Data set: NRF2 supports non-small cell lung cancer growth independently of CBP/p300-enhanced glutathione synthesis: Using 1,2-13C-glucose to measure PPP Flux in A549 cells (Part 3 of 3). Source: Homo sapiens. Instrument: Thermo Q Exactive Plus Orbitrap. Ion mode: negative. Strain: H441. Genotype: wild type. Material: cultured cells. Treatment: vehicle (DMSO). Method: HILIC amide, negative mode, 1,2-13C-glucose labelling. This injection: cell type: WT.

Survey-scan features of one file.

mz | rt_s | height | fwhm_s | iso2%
196.894 | 319 | 1.3e6 | 6 | -
171.910 | 319 | 8.1e5 | 9 | -
194.946 | 319 | 8.0e5 | 6 | -
288.950 | 319 | 4.3e5 | 7 | -
186.964 | 319 | 3.8e5 | 6 | -
100.932 | 319 | 3.7e5 | 6 | -
111.008 | 319 | 2.6e6 | 2 | -
338.989 | 319 | 1.4e6 | 7 | -
134.046 | 319 | 2.2e6 | 2 | -
155.915 | 319 | 3.2e5 | 6 | -
209.009 | 319 | 3.1e5 | 3 | -
90.046 | 319 | 7.8e5 | 37 | -
133.061 | 319 | 4.0e5 | 3 | -
252.999 | 320 | 7.4e5 | 3 | -
133.009 | 320 | 4.9e5 | 6 | -
115.003 | 320 | 4.8e6 | 5 | -
340.995 | 320 | 3.9e6 | 10 | 25
481.977 | 320 | 1.9e6 | 5 | 24
159.113 | 320 | 1.8e6 | 3 | -
176.935 | 320 | 6.3e5 | 7 | -
402.011 | 320 | 4.3e5 | 5 | -
111.008 | 321 | 3.0e6 | 1 | -
134.046 | 321 | 2.3e6 | 2 | -
91.030 | 321 | 1.5e6 | 3 | -
132.964 | 321 | 5.7e5 | 5 | -
243.895 | 321 | 4.3e5 | 6 | -
191.028 | 321 | 3.1e5 | 8 | -
191.010 | 321 | 3.0e5 | 5 | -
61.987 | 321 | 1.9e6 | 13 | -
173.008 | 321 | 8.0e5 | 33 | -
287.922 | 321 | 4.4e5 | 8 | -
78.958 | 322 | 3.4e6 | 2 | -
132.965 | 322 | 6.3e5 | 2 | -
155.001 | 322 | 4.3e6 | 9 | -
91.030 | 322 | 1.5e6 | 1 | -
133.008 | 322 | 7.7e5 | 2 | -
156.077 | 322 | 4.3e5 | 4 | -
293.063 | 322 | 3.2e5 | 5 | -
61.987 | 323 | 2.3e6 | 1 | -
271.081 | 323 | 4.5e5 | 4 | -
